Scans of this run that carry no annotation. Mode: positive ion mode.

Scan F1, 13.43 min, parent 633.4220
# +++ [over 33%]
186.1225; 191.1845; 223.2039; 253.1548; 280.2394; 301.1462; 350.8679; 422.1188; 448.8728; 521.7628

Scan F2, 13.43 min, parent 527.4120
# +++ [over 33%]
89.0618; 154.9719; 177.1075; 198.9741; 246.0785; 327.2397; 346.3123; 366.8379; 430.2779; 510.3994

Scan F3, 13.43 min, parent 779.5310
# +++ [over 33%]
779.5325
# ++ [8 to 33%]
405.3022
# + [up to 8%]
364.1019; 446.2414; 454.1093; 542.0574; 618.4691; 715.7399; 763.5698; 771.4628

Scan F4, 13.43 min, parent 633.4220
# +++ [over 33%]
633.4274
# ++ [8 to 33%]
505.3185
# + [up to 8%]
128.0840; 213.1388; 224.0702; 254.2623; 309.2084; 333.2597; 414.1279; 621.5536

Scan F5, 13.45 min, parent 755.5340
# +++ [over 33%]
59.0503; 117.1002; 186.1270; 233.1823; 244.1683; 263.2026; 477.3265; 578.8698; 701.6301; 719.5005

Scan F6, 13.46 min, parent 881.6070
# +++ [over 33%]
881.6014
# + [up to 8%]
265.1787; 371.2252; 539.3877; 563.5708; 585.7943; 691.9490; 792.7476; 832.5288; 874.2816

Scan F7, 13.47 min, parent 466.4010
# +++ [over 33%]
128.0701; 210.1504; 210.1596
# ++ [8 to 33%]
111.0507; 128.0789; 211.1564; 224.1598
# + [up to 8%]
129.0772; 182.1519; 425.3260

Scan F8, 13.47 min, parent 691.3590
# +++ [over 33%]
691.3587
# + [up to 8%]
210.2078; 283.2766; 383.2369; 425.3265; 439.3759; 460.2914; 593.4606; 595.5552; 637.5252

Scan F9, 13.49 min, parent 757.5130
# +++ [over 33%]
757.5203
# + [up to 8%]
221.0867; 442.2954; 456.2957; 502.3323; 571.3821; 575.5154; 633.9676; 652.4278; 676.3503

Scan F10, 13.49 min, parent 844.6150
# +++ [over 33%]
327.2591; 373.3571; 492.3425; 528.3517
# ++ [8 to 33%]
213.1657; 253.2597; 346.3195; 428.2236; 688.0977; 817.4720

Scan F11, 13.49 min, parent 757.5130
# +++ [over 33%]
281.0513; 295.2296; 500.0817; 558.2943; 589.8719; 744.3042

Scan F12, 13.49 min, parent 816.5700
# +++ [over 33%]
327.2599; 527.3582
# ++ [8 to 33%]
327.2382; 328.2523; 401.2150; 530.2631; 655.4045
# + [up to 8%]
129.0552; 201.1228; 527.3307

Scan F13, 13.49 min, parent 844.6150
# +++ [over 33%]
327.2610; 844.6031
# ++ [8 to 33%]
189.1014; 198.1420; 472.2843; 473.2580; 530.2568; 804.9814; 828.4930; 830.3396

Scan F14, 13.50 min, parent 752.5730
# +++ [over 33%]
227.2023
# + [up to 8%]
175.1357; 228.2003; 228.2109; 262.2120; 556.3684

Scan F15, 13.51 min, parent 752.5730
# +++ [over 33%]
227.2004; 227.2093
# ++ [8 to 33%]
228.2040
# + [up to 8%]
117.0878; 204.1573; 233.1717; 320.2475; 349.2531

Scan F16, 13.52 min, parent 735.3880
# +++ [over 33%]
735.3963
# ++ [8 to 33%]
712.8008
# + [up to 8%]
95.0919; 166.1422; 175.1405; 227.1971; 227.2064; 233.1843; 385.3279; 663.4751

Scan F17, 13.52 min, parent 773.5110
# +++ [over 33%]
157.1241; 174.1243; 197.1491; 233.1621; 255.1507; 529.2357; 593.3678; 598.3050; 605.2913; 712.2292

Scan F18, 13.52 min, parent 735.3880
# +++ [over 33%]
735.3946
# + [up to 8%]
99.0839; 117.1014; 282.2396; 291.2221; 310.6969; 341.3086; 457.2928; 518.3372; 529.4014

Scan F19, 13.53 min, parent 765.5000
# +++ [over 33%]
765.5021
# ++ [8 to 33%]
145.1193; 638.9750
# + [up to 8%]
99.0727; 148.0665; 175.1255; 233.1691; 289.2317; 408.3053; 488.2709

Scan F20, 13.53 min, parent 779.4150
# +++ [over 33%]
779.4187
# + [up to 8%]
175.1304; 176.0995; 270.2140; 273.1056; 393.4305; 511.4058; 553.9617; 762.5522; 765.7095

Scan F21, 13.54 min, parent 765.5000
# +++ [over 33%]
115.0747; 117.0966; 151.1452; 159.1449; 215.1406; 233.1728; 291.2250; 329.2317; 395.2530; 493.3749

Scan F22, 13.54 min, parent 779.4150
# +++ [over 33%]
779.4192
# ++ [8 to 33%]
184.1486; 630.6746; 761.5930
# + [up to 8%]
224.0703; 252.1974; 389.2426; 395.2244; 431.0840; 531.4061

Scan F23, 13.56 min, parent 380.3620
# +++ [over 33%]
298.3133
# ++ [8 to 33%]
299.3105; 299.3276
# + [up to 8%]
91.0545; 98.0951; 151.1006; 321.2336; 341.0229; 363.1144

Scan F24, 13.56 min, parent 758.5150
# +++ [over 33%]
758.5169
# + [up to 8%]
117.0949; 159.1167; 238.1796; 281.0545; 315.2267; 522.3334; 548.4312; 572.4159; 607.5069

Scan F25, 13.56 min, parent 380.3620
# +++ [over 33%]
298.3116
# ++ [8 to 33%]
299.3122
# + [up to 8%]
145.1143; 177.0999; 340.3682; 341.0218

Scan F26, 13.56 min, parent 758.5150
# +++ [over 33%]
758.5244
# + [up to 8%]
137.1278; 185.9874; 251.1551; 389.1175; 589.3069; 614.6213; 634.4635; 731.5200; 755.0312

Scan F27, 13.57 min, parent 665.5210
# +++ [over 33%]
665.5253
# ++ [8 to 33%]
171.1346; 242.1198; 371.2503; 431.2462; 450.3854; 494.3797; 510.3073; 625.3075; 625.4875

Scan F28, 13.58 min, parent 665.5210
# +++ [over 33%]
665.5168
# ++ [8 to 33%]
217.1288; 227.1971; 283.1773; 361.3234; 369.3052; 423.2605
# + [up to 8%]
117.0885; 254.2796; 552.2684

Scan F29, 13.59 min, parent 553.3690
# +++ [over 33%]
313.1816
# ++ [8 to 33%]
314.1879
# + [up to 8%]
263.1956

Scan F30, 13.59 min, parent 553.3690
# +++ [over 33%]
313.1820
# ++ [8 to 33%]
314.1880
# + [up to 8%]
263.1973; 314.1744

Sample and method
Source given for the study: cover crops
Preparation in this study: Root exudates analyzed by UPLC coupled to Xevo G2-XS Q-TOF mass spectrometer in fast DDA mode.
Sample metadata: material: root exudate
Title: CoverCrop RootExudates LCMS/MS DDA
Tags: cover crops
Repository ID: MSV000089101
